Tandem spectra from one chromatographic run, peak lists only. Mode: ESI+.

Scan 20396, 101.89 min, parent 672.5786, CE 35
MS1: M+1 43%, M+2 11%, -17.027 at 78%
strong (>30%): 515.314 585.602 655.484 656.362
medium (5-30%): 389.443 391.419 501.471 557.566 563.801 613.424

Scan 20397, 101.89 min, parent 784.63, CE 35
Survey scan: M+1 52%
strong (>30%): 397.398 565.622
medium (5-30%): 355.367 383.428 425.489

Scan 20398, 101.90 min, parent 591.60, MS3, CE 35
strong (>30%): 253.233
medium (5-30%): 179.172 217.192 225.343 235.224 263.198 265.432 271.303 281.213 327.324

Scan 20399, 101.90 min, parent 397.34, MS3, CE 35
strong (>30%): 217.183 253.133
medium (5-30%): 118.964 132.974 174.978 179.151 225.334 235.191 271.049
weak (<5%): 120.839

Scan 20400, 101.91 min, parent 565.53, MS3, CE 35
strong (>30%): 245.235 253.145 263.384
medium (5-30%): 167.059 207.189 235.056 270.855 311.632 356.387 547.549

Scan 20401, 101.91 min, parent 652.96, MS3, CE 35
strong (>30%): 311.932 417.922
medium (5-30%): 247.860

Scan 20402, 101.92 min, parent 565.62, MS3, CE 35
strong (>30%): 235.070 253.256
medium (5-30%): 193.411 263.158 271.181 281.092 298.954 351.699
weak (<5%): 207.229 245.252

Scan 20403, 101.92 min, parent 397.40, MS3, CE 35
strong (>30%): 147.260 217.264 253.225
medium (5-30%): 122.708 136.946 179.360 235.239
weak (<5%): 151.071

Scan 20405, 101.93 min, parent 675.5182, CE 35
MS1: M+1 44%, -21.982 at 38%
strong (>30%): 419.422 587.610
medium (5-30%): 293.326 321.337 447.396 559.493 565.574

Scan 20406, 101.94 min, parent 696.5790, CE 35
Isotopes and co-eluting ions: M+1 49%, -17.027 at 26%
strong (>30%): 397.330 398.373 410.436 564.634 591.865 592.624 593.653 680.368
medium (5-30%): 383.426 409.468

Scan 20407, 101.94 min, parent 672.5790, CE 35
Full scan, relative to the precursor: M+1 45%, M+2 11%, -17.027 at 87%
strong (>30%): 417.371 515.423 557.409 585.375 655.855 656.472
medium (5-30%): 383.401 567.020 569.400 654.864

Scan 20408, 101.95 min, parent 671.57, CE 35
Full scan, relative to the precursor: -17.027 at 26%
strong (>30%): 397.381 398.392 565.521 566.535 652.948 653.925
medium (5-30%): 355.366 383.385 384.475 538.403

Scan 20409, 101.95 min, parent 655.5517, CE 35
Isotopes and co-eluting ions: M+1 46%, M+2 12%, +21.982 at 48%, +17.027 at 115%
strong (>30%): 521.491 621.159 639.093
medium (5-30%): 299.196 393.005 410.459 418.134 421.396 467.518 535.261

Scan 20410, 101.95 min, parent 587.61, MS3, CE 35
strong (>30%): 293.347 321.389 333.298 361.271 531.638
medium (5-30%): 218.885 275.355 343.836 357.470 477.617

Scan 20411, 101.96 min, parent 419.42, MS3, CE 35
strong (>30%): 275.244 293.299 333.296
medium (5-30%): 201.349 219.248 236.344 247.015 349.446 363.454

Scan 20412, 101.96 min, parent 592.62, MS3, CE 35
strong (>30%): 218.271 253.673
medium (5-30%): 217.142 254.400 263.313 271.015 279.401 327.405 355.552 482.180

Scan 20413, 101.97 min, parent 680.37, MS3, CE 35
strong (>30%): 276.024 452.410
medium (5-30%): 382.704 384.392 508.626 564.041 662.787

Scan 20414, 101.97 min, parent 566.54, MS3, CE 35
strong (>30%): 183.283 236.148 238.893 245.215 253.256 254.068 263.198 271.029 397.374
medium (5-30%): 281.576

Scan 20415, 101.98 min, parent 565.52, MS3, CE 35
strong (>30%): 217.350 253.199 263.380 271.012 281.293
medium (5-30%): 163.338 179.160 211.283 221.343 235.013

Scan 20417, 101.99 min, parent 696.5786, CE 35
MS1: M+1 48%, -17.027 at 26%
strong (>30%): 410.707 551.518 563.213 564.740 565.814 592.596 610.708 638.772 680.025 680.699

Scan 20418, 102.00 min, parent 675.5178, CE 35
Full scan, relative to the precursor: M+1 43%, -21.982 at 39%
strong (>30%): 419.397 587.515
medium (5-30%): 293.290 321.351 447.513 559.457
weak (<5%): 383.405 656.795

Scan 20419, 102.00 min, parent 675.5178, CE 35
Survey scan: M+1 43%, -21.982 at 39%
strong (>30%): 421.337 588.591 589.627
medium (5-30%): 293.254 294.326 295.342 419.335 420.423 449.529 561.548

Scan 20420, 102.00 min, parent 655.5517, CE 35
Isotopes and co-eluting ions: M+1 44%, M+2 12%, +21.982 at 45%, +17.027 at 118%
strong (>30%): 521.517 639.266
medium (5-30%): 351.325 352.902 421.259 511.802 535.710 620.888 637.629 638.478

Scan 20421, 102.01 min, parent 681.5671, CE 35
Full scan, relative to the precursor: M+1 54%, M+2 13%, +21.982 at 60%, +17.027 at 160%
strong (>30%): 296.135 379.762 400.358 407.395 450.490 479.814 535.528 564.694 592.752 663.440

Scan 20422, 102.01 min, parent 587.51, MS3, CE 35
strong (>30%): 293.179 321.396 333.366 361.255 531.460
medium (5-30%): 263.159 295.331 303.634 331.327 543.478

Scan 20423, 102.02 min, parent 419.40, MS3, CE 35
strong (>30%): 275.274 293.271
medium (5-30%): 217.154 265.670 320.942 333.453 363.361

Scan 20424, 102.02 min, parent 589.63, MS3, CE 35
strong (>30%): 277.370 295.486 323.581 363.554 525.694 533.400
medium (5-30%): 267.288 287.587 300.307 491.475

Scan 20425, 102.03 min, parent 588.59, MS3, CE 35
strong (>30%): 293.249 294.321 322.363 323.545 336.427 362.485 363.303 377.145 532.442 533.360

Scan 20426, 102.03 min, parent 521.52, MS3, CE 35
strong (>30%): 217.898 310.498 449.935
medium (5-30%): 285.103

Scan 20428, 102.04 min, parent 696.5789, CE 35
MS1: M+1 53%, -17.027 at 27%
strong (>30%): 397.398 398.401 410.467 564.608 565.675 592.595 593.577 680.345 681.296
medium (5-30%): 411.450

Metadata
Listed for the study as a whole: food metagenome, blank sample
Mass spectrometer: LTQ-FT (Thermo Fisher Scientific)
Sample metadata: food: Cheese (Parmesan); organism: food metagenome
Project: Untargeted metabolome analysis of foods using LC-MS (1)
